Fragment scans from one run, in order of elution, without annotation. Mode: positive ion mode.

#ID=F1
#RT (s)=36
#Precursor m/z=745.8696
86.095 / 41
87.097 / 7
129.054 / 6
132.101 / 100
133.060 / 7
176.063 / 9
192.031 / 10
225.078 / 7
233.050 / 16
234.055 / 6
238.044 / 9
239.054 / 6
276.140 / 8
317.116 / 6
318.956 / 7
337.165 / 5
360.969 / 31
385.959 / 6
389.121 / 7
400.064 / 6
404.014 / 8
449.994 / 10
452.142 / 7
500.079 / 6
538.016 / 6
540.994 / 7
541.571 / 7
568.162 / 6
576.197 / 5
614.444 / 9
614.777 / 11
616.167 / 6
622.030 / 6
639.980 / 5
670.735 / 5
745.871 / 20
END

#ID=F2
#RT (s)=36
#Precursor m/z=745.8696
86.096 / 17
129.052 / 4
132.078 / 6
132.101 / 100
133.106 / 4
204.067 / 8
220.041 / 4
233.057 / 10
258.037 / 4
258.113 / 4
259.072 / 5
264.032 / 5
267.063 / 6
306.076 / 4
310.145 / 4
326.118 / 4
352.093 / 4
360.965 / 8
381.194 / 6
394.121 / 4
397.129 / 4
424.002 / 4
441.029 / 4
443.934 / 4
480.093 / 5
480.162 / 4
481.159 / 4
482.104 / 5
526.113 / 4
527.018 / 4
560.711 / 5
561.113 / 4
597.208 / 5
622.013 / 6
690.109 / 4
717.046 / 4
END

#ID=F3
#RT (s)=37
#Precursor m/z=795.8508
88.038 / 4
123.041 / 6
133.102 / 4
136.075 / 26
137.080 / 4
147.046 / 7
165.054 / 36
174.115 / 3
177.096 / 5
182.082 / 100
183.080 / 5
233.040 / 4
273.039 / 3
347.097 / 6
349.073 / 5
355.952 / 3
360.977 / 10
367.077 / 5
399.155 / 3
435.664 / 5
438.854 / 3
462.156 / 5
472.056 / 4
476.101 / 4
485.070 / 3
532.198 / 6
535.216 / 4
550.201 / 4
555.152 / 4
596.640 / 4
611.204 / 7
615.009 / 3
622.035 / 10
690.150 / 3
772.080 / 3
795.849 / 5
END

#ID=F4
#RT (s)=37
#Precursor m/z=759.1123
86.096 / 2
115.988 / 3
121.064 / 27
138.092 / 40
139.093 / 3
161.943 / 2
174.042 / 2
175.110 / 3
204.066 / 3
207.983 / 2
251.909 / 2
269.948 / 3
273.038 / 3
281.086 / 2
288.990 / 2
332.943 / 3
380.923 / 2
401.093 / 4
418.079 / 2
440.239 / 2
467.205 / 2
491.002 / 3
497.093 / 2
513.178 / 2
538.602 / 2
539.978 / 3
558.020 / 4
575.158 / 3
606.049 / 2
621.902 / 4
621.958 / 2
622.028 / 100
623.031 / 13
624.025 / 6
626.210 / 2
630.168 / 2
END

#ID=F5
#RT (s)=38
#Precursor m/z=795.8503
95.051 / 5
121.061 / 4
123.045 / 6
124.002 / 5
136.075 / 31
137.044 / 3
154.080 / 3
165.055 / 12
166.057 / 4
168.807 / 4
182.081 / 100
183.086 / 11
202.995 / 3
256.048 / 4
306.075 / 3
316.139 / 4
326.127 / 3
336.959 / 3
360.963 / 5
361.982 / 3
371.069 / 3
371.130 / 3
401.097 / 3
426.085 / 3
453.957 / 4
455.983 / 3
483.090 / 3
513.082 / 4
532.204 / 4
540.005 / 4
543.614 / 4
571.110 / 3
577.143 / 3
622.025 / 6
627.984 / 3
795.852 / 8
END

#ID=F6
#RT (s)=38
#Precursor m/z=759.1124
121.064 / 32
122.068 / 4
138.091 / 34
254.923 / 3
290.085 / 3
321.185 / 3
331.946 / 2
393.970 / 5
401.112 / 2
413.976 / 3
475.999 / 4
477.984 / 3
540.007 / 6
558.015 / 2
621.917 / 2
622.030 / 100
622.982 / 2
623.029 / 16
624.038 / 6
END

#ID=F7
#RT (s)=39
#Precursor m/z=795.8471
136.074 / 14
137.076 / 3
147.046 / 3
162.073 / 2
165.054 / 18
174.112 / 3
182.042 / 4
182.080 / 100
183.085 / 10
204.065 / 4
221.007 / 2
226.049 / 2
303.028 / 2
324.069 / 2
347.191 / 2
417.087 / 3
532.203 / 3
622.035 / 6
795.855 / 3
END

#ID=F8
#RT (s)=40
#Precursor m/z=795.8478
119.049 / 5
123.042 / 7
136.076 / 20
137.079 / 3
165.054 / 18
182.082 / 100
183.084 / 10
336.943 / 2
344.144 / 3
360.974 / 5
361.967 / 3
465.095 / 3
522.582 / 2
622.029 / 6
644.003 / 3
795.839 / 6
END

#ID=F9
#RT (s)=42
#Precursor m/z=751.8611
93.068 / 5
121.065 / 31
125.994 / 4
129.053 / 11
138.062 / 4
138.090 / 44
139.099 / 4
152.055 / 4
176.067 / 3
183.951 / 3
221.945 / 3
243.933 / 5
245.994 / 4
254.076 / 3
267.101 / 4
269.935 / 5
275.068 / 4
280.958 / 4
290.092 / 4
351.959 / 5
358.894 / 5
370.205 / 4
393.966 / 8
413.974 / 7
455.093 / 4
466.869 / 4
480.920 / 4
538.007 / 4
539.996 / 8
558.037 / 4
618.047 / 3
622.027 / 100
623.030 / 14
623.594 / 3
624.025 / 4
707.967 / 3
END

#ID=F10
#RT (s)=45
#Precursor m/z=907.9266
132.098 / 9
137.047 / 6
144.101 / 6
172.883 / 5
212.128 / 14
230.134 / 12
231.139 / 6
248.146 / 11
258.130 / 11
267.048 / 5
269.004 / 7
276.146 / 100
277.150 / 9
277.988 / 6
278.132 / 5
290.091 / 13
294.067 / 5
294.111 / 5
294.156 / 78
295.167 / 5
298.141 / 7
342.180 / 6
349.044 / 5
403.166 / 7
480.828 / 7
496.103 / 5
502.069 / 5
507.087 / 5
519.043 / 5
636.761 / 26
637.756 / 10
638.758 / 5
726.096 / 6
773.275 / 7
780.879 / 6
787.316 / 6
END

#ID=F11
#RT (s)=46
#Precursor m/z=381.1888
86.098 / 8
115.062 / 5
126.057 / 6
126.900 / 6
156.065 / 9
160.057 / 6
164.108 / 11
184.061 / 8
194.113 / 10
200.089 / 15
212.132 / 13
217.108 / 5
219.118 / 9
219.156 / 5
230.138 / 17
231.136 / 5
232.076 / 10
250.087 / 8
297.144 / 54
298.147 / 13
298.317 / 6
299.103 / 12
313.216 / 5
327.158 / 11
343.149 / 8
345.073 / 6
345.168 / 100
346.166 / 23
347.125 / 17
347.180 / 5
361.163 / 12
362.184 / 6
363.180 / 57
364.163 / 7
365.140 / 12
381.187 / 47
END

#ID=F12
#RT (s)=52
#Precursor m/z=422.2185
81.032 / 7
138.054 / 8
144.061 / 13
164.084 / 7
188.000 / 9
196.098 / 7
196.131 / 20
200.082 / 8
204.104 / 7
212.128 / 8
230.048 / 9
230.139 / 42
231.140 / 7
248.149 / 7
260.173 / 9
293.159 / 7
305.159 / 7
307.966 / 8
326.896 / 7
338.172 / 66
338.210 / 8
339.178 / 20
340.178 / 8
357.145 / 7
368.180 / 45
369.092 / 9
369.128 / 10
369.161 / 7
386.188 / 100
387.172 / 10
387.196 / 7
388.192 / 11
392.880 / 7
404.204 / 48
405.210 / 15
422.219 / 70
END

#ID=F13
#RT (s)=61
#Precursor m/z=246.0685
88.037 / 11
88.074 / 7
99.000 / 9
116.032 / 6
126.011 / 100
127.015 / 7
128.009 / 3
130.050 / 5
130.095 / 5
141.001 / 3
142.079 / 5
144.021 / 21
145.025 / 10
151.086 / 3
155.002 / 6
156.023 / 5
158.088 / 6
161.056 / 3
175.120 / 9
182.084 / 5
185.122 / 6
188.071 / 6
195.031 / 4
198.031 / 16
213.037 / 6
219.037 / 6
221.926 / 5
227.058 / 43
229.915 / 4
230.099 / 5
END

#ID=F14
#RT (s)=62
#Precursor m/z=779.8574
120.061 / 5
120.079 / 36
121.074 / 6
154.060 / 8
155.062 / 9
159.061 / 7
166.086 / 100
167.089 / 11
174.031 / 5
229.965 / 6
233.065 / 10
275.073 / 7
291.069 / 8
292.075 / 5
305.966 / 9
322.821 / 5
326.271 / 8
334.040 / 5
360.975 / 16
375.015 / 7
396.957 / 5
408.472 / 5
489.110 / 6
510.856 / 7
558.012 / 9
572.735 / 5
583.954 / 5
596.753 / 7
616.780 / 9
633.009 / 6
636.747 / 14
644.018 / 10
686.252 / 5
705.845 / 5
767.233 / 5
779.863 / 9
END

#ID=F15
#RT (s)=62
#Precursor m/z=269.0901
99.046 / 4
120.082 / 4
128.072 / 2
133.086 / 4
136.064 / 31
137.046 / 100
138.049 / 6
148.990 / 3
152.057 / 38
153.038 / 4
164.082 / 4
166.083 / 2
178.081 / 5
182.989 / 3
206.989 / 3
234.896 / 5
241.053 / 3
252.137 / 4
253.185 / 4
264.128 / 2
END

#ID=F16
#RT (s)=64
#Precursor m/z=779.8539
79.053 / 3
120.080 / 85
121.085 / 3
137.043 / 3
140.100 / 4
149.060 / 6
157.081 / 3
166.087 / 100
167.089 / 29
233.056 / 6
291.066 / 2
291.160 / 3
298.964 / 3
308.025 / 3
338.067 / 3
359.068 / 3
360.970 / 6
368.044 / 3
419.128 / 3
436.880 / 2
450.064 / 3
486.828 / 2
487.205 / 4
487.860 / 2
513.729 / 3
583.092 / 2
599.937 / 4
632.784 / 4
634.255 / 3
636.739 / 3
648.007 / 2
655.734 / 4
657.165 / 3
704.111 / 2
740.537 / 2
779.856 / 5
END

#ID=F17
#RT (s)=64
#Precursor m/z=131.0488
84.959 / 29
86.097 / 50
88.951 / 6
102.968 / 5
103.055 / 100
114.068 / 6
114.095 / 7
120.981 / 6
131.050 / 19
END

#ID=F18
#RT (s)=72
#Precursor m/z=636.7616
122.060 / 3
161.063 / 3
188.057 / 5
210.053 / 5
224.875 / 3
233.055 / 9
234.066 / 12
235.063 / 4
271.062 / 5
301.220 / 5
307.030 / 5
315.968 / 4
322.034 / 4
360.972 / 19
361.972 / 50
362.972 / 17
363.981 / 5
382.952 / 6
413.065 / 4
434.118 / 4
458.102 / 4
471.099 / 6
472.163 / 4
476.784 / 5
489.882 / 4
524.906 / 4
548.098 / 5
574.428 / 5
613.896 / 4
622.081 / 4
625.635 / 6
632.797 / 7
633.707 / 4
633.760 / 7
634.765 / 5
636.758 / 100
END

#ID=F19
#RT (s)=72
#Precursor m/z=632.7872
148.041 / 3
189.068 / 5
192.050 / 7
233.057 / 49
234.056 / 3
318.927 / 2
318.955 / 5
360.968 / 100
361.971 / 13
487.872 / 9
614.779 / 9
632.785 / 8
END

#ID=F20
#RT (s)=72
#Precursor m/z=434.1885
107.059 / 9
109.105 / 6
111.055 / 10
116.070 / 11
129.136 / 8
151.074 / 8
152.060 / 7
152.080 / 8
153.057 / 7
169.099 / 12
181.104 / 10
183.115 / 6
197.090 / 7
219.061 / 7
221.092 / 8
227.045 / 8
235.059 / 7
257.101 / 7
257.128 / 13
262.994 / 11
275.125 / 9
281.042 / 6
287.132 / 7
308.123 / 8
321.108 / 10
322.169 / 13
329.174 / 16
354.374 / 12
360.969 / 6
363.119 / 9
364.394 / 6
391.102 / 10
410.027 / 8
414.219 / 7
418.192 / 9
434.189 / 100
END

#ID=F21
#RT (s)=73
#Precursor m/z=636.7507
166.087 / 7
187.053 / 4
192.048 / 4
233.053 / 6
234.060 / 9
244.045 / 4
249.105 / 4
261.086 / 5
303.954 / 4
312.074 / 5
315.971 / 3
317.066 / 5
320.063 / 7
320.189 / 3
330.069 / 4
339.947 / 4
341.957 / 4
343.968 / 3
349.237 / 7
357.965 / 3
360.969 / 16
361.967 / 37
362.970 / 17
364.859 / 4
369.114 / 6
370.919 / 4
431.072 / 4
468.194 / 5
468.849 / 3
495.013 / 6
513.113 / 4
602.021 / 5
633.750 / 20
634.249 / 4
634.689 / 4
636.754 / 100
END

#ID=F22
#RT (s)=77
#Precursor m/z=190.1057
84.082 / 9
100.079 / 3
102.090 / 11
120.060 / 3
120.081 / 2
121.964 / 3
144.102 / 100
145.104 / 2
146.162 / 3
148.064 / 3
148.098 / 19
149.952 / 2
155.092 / 2
176.046 / 3
190.107 / 61
END

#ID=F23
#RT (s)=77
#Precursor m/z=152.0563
88.953 / 9
110.039 / 11
135.029 / 13
152.059 / 100
END

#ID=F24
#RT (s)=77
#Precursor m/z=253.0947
114.067 / 4
120.080 / 4
122.055 / 3
137.046 / 100
138.037 / 5
167.118 / 3
173.223 / 3
194.125 / 5
195.110 / 17
196.066 / 5
196.894 / 3
217.129 / 7
221.886 / 4
234.090 / 5
237.059 / 2
END

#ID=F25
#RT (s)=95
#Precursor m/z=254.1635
82.938 / 4
84.045 / 4
121.066 / 4
122.098 / 5
123.996 / 4
155.189 / 6
156.148 / 6
167.121 / 11
179.007 / 6
182.083 / 4
183.111 / 6
185.106 / 5
194.133 / 6
195.112 / 44
196.116 / 4
197.129 / 4
203.874 / 6
207.060 / 3
214.978 / 5
224.983 / 7
225.897 / 5
227.071 / 6
236.090 / 6
237.063 / 6
237.131 / 8
239.153 / 8
241.966 / 4
243.020 / 7
254.160 / 100
END

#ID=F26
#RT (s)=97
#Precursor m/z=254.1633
89.060 / 10
121.067 / 6
125.109 / 11
137.044 / 6
139.035 / 8
165.095 / 6
167.117 / 11
173.134 / 5
177.100 / 6
179.050 / 5
183.108 / 7
192.103 / 5
194.133 / 5
195.081 / 6
195.114 / 87
196.122 / 19
198.127 / 7
217.079 / 8
220.067 / 5
234.953 / 7
237.063 / 8
239.152 / 8
240.022 / 7
247.054 / 8
254.160 / 100
END

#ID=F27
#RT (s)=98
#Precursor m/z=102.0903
84.081 / 9
84.960 / 12
86.099 / 6
102.091 / 100
END

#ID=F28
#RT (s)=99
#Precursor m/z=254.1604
81.034 / 4
85.026 / 4
121.099 / 4
123.105 / 3
129.053 / 4
130.084 / 4
131.068 / 3
131.973 / 2
133.086 / 7
153.050 / 4
162.040 / 5
167.119 / 4
171.145 / 4
172.988 / 5
186.215 / 4
195.110 / 59
196.115 / 8
220.100 / 4
231.062 / 5
234.985 / 2
239.141 / 3
242.024 / 4
254.163 / 100
END

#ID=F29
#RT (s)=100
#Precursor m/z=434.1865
111.075 / 4
116.036 / 5
126.105 / 5
153.068 / 6
159.025 / 5
162.069 / 7
163.034 / 5
165.989 / 4
167.038 / 6
169.012 / 5
170.163 / 5
182.082 / 6
183.113 / 6
192.078 / 5
193.046 / 5
201.071 / 8
202.010 / 4
219.100 / 6
227.106 / 5
235.064 / 6
236.107 / 11
257.051 / 6
273.136 / 7
281.143 / 5
291.178 / 10
316.089 / 4
331.898 / 6
377.181 / 5
392.177 / 4
396.201 / 19
400.205 / 4
415.204 / 7
428.509 / 5
431.206 / 10
432.220 / 7
434.191 / 100
END

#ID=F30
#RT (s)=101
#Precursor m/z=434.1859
110.070 / 7
155.015 / 6
159.062 / 4
161.100 / 4
173.074 / 4
175.076 / 4
177.996 / 4
183.113 / 5
191.035 / 5
201.071 / 6
203.083 / 4
216.056 / 6
221.121 / 5
227.024 / 5
234.066 / 4
238.121 / 6
240.170 / 11
248.165 / 4
254.116 / 6
280.827 / 5
286.178 / 6
307.130 / 4
316.076 / 8
323.151 / 7
331.119 / 5
337.202 / 4
352.154 / 5
375.064 / 5
395.194 / 11
396.201 / 5
397.049 / 4
413.210 / 9
414.214 / 6
431.310 / 5
432.218 / 19
434.189 / 100
END

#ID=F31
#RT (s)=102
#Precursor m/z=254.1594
97.064 / 3
109.052 / 3
114.969 / 3
124.075 / 3
125.068 / 3
129.101 / 3
138.045 / 4
144.073 / 2
156.973 / 4
167.118 / 11
168.121 / 3
185.106 / 5
194.127 / 3
195.113 / 39
196.114 / 11
228.029 / 2
236.102 / 6
237.143 / 4
238.137 / 2
239.156 / 5
250.936 / 3
252.026 / 2
252.149 / 2
254.161 / 100
END

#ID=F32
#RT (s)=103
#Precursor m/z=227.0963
84.043 / 19
84.079 / 5
112.040 / 6
115.037 / 6
116.070 / 100
117.077 / 11
120.915 / 3
127.029 / 5
127.946 / 5
128.104 / 5
130.057 / 4
130.085 / 3
145.050 / 5
151.088 / 4
156.938 / 5
175.118 / 8
176.980 / 6
180.832 / 3
181.098 / 11
182.121 / 6
182.956 / 5
191.175 / 4
199.005 / 4
209.092 / 32
209.132 / 5
222.008 / 6
224.150 / 3
END

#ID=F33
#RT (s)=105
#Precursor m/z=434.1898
82.048 / 3
112.039 / 4
127.087 / 6
144.085 / 3
150.053 / 3
159.066 / 8
161.001 / 4
169.096 / 8
183.153 / 4
204.120 / 3
205.036 / 3
218.091 / 3
221.959 / 3
228.165 / 4
235.059 / 5
249.078 / 3
269.161 / 3
281.192 / 4
297.210 / 4
301.169 / 6
303.073 / 4
323.150 / 6
324.305 / 3
338.013 / 4
350.185 / 3
389.117 / 4
392.179 / 6
395.193 / 5
396.193 / 6
399.122 / 3
409.007 / 3
413.203 / 4
416.174 / 5
431.214 / 7
432.216 / 10
434.190 / 100
END

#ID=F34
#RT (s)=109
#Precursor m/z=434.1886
139.106 / 4
148.063 / 4
155.119 / 5
169.061 / 4
169.097 / 5
173.071 / 5
174.074 / 4
191.076 / 4
194.083 / 4
200.035 / 4
216.077 / 4
218.094 / 5
222.093 / 4
235.055 / 5
246.920 / 4
249.089 / 6
249.121 / 4
266.089 / 4
291.181 / 5
297.126 / 4
301.131 / 4
309.005 / 4
319.192 / 4
323.160 / 8
329.063 / 5
331.149 / 4
347.165 / 6
374.170 / 8
392.180 / 4
395.186 / 4
396.199 / 12
417.175 / 9
423.022 / 4
431.208 / 6
432.222 / 7
434.191 / 100
END

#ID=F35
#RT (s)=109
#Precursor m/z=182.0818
97.971 / 9
113.965 / 11
117.053 / 5
118.939 / 4
134.102 / 5
139.965 / 5
141.957 / 8
148.043 / 5
152.065 / 5
158.970 / 4
159.972 / 11
159.997 / 6
182.079 / 100
END

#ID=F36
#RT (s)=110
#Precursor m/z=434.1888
110.071 / 5
136.086 / 3
140.088 / 3
151.089 / 3
159.064 / 6
161.048 / 3
168.113 / 5
169.099 / 8
172.054 / 4
173.077 / 3
183.113 / 8
188.079 / 3
193.043 / 3
201.065 / 6
202.069 / 4
212.141 / 3
215.084 / 3
215.186 / 3
223.161 / 3
225.120 / 4
235.048 / 3
249.077 / 3
252.020 / 3
257.196 / 5
274.154 / 4
283.115 / 3
312.205 / 4
323.158 / 3
371.189 / 3
374.165 / 3
381.728 / 3
388.251 / 4
392.177 / 5
395.191 / 5
416.188 / 4
434.190 / 100
END

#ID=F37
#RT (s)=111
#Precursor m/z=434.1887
143.120 / 3
145.038 / 2
154.136 / 2
169.096 / 19
173.077 / 3
196.148 / 4
200.084 / 3
201.067 / 5
236.104 / 5
240.196 / 2
241.172 / 3
246.127 / 4
247.166 / 2
252.081 / 3
254.109 / 2
257.196 / 4
266.102 / 3
268.868 / 2
289.180 / 3
290.121 / 3
311.171 / 3
323.156 / 2
332.140 / 4
333.156 / 3
347.155 / 3
348.172 / 3
365.161 / 3
370.089 / 3
392.178 / 8
395.198 / 6
396.195 / 13
414.210 / 4
431.206 / 3
432.089 / 2
432.212 / 5
434.188 / 100
END

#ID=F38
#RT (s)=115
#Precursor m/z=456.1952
120.083 / 12
129.069 / 9
130.050 / 16
134.061 / 7
168.076 / 8
172.085 / 14
209.136 / 8
210.092 / 14
212.110 / 8
226.093 / 7
227.092 / 18
228.104 / 22
229.111 / 11
230.046 / 9
230.120 / 29
246.113 / 17
255.113 / 15
264.123 / 10
266.122 / 7
276.143 / 13
294.149 / 11
295.103 / 10
309.136 / 7
329.113 / 8
355.133 / 8
371.159 / 7
372.160 / 30
373.156 / 10
384.151 / 8
390.200 / 8
402.181 / 46
420.175 / 100
422.187 / 13
438.185 / 24
439.199 / 8
456.194 / 62
END

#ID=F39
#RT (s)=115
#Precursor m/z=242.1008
116.069 / 6
117.052 / 13
127.049 / 100
195.114 / 7
199.869 / 6
207.178 / 6
208.099 / 9
216.061 / 11
223.116 / 12
225.887 / 6
END

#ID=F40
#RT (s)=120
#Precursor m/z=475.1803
79.053 / 8
116.069 / 8
137.046 / 15
154.039 / 8
161.068 / 5
164.078 / 6
183.115 / 6
194.036 / 4
206.100 / 6
227.022 / 7
232.088 / 4
235.069 / 6
247.126 / 10
248.023 / 5
249.026 / 7
249.086 / 100
250.089 / 25
251.074 / 6
251.097 / 13
283.057 / 5
283.263 / 5
294.088 / 5
300.103 / 5
305.134 / 6
310.991 / 5
317.042 / 6
322.045 / 5
323.083 / 8
325.123 / 5
326.023 / 6
328.105 / 10
371.110 / 5
432.185 / 5
472.224 / 5
473.195 / 9
473.280 / 5
END

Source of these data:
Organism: Homo sapiens
MS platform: maXis impact HD
Study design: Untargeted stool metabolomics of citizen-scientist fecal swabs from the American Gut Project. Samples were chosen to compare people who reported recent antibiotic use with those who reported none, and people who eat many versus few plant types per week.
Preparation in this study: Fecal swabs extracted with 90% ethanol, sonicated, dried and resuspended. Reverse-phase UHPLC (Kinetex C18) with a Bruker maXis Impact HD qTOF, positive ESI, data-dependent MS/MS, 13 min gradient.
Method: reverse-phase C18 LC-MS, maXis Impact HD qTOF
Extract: 90% ethanol-water
Material: stool (fecal swab)
Data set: American Gut Phase 1 - Metabolomics
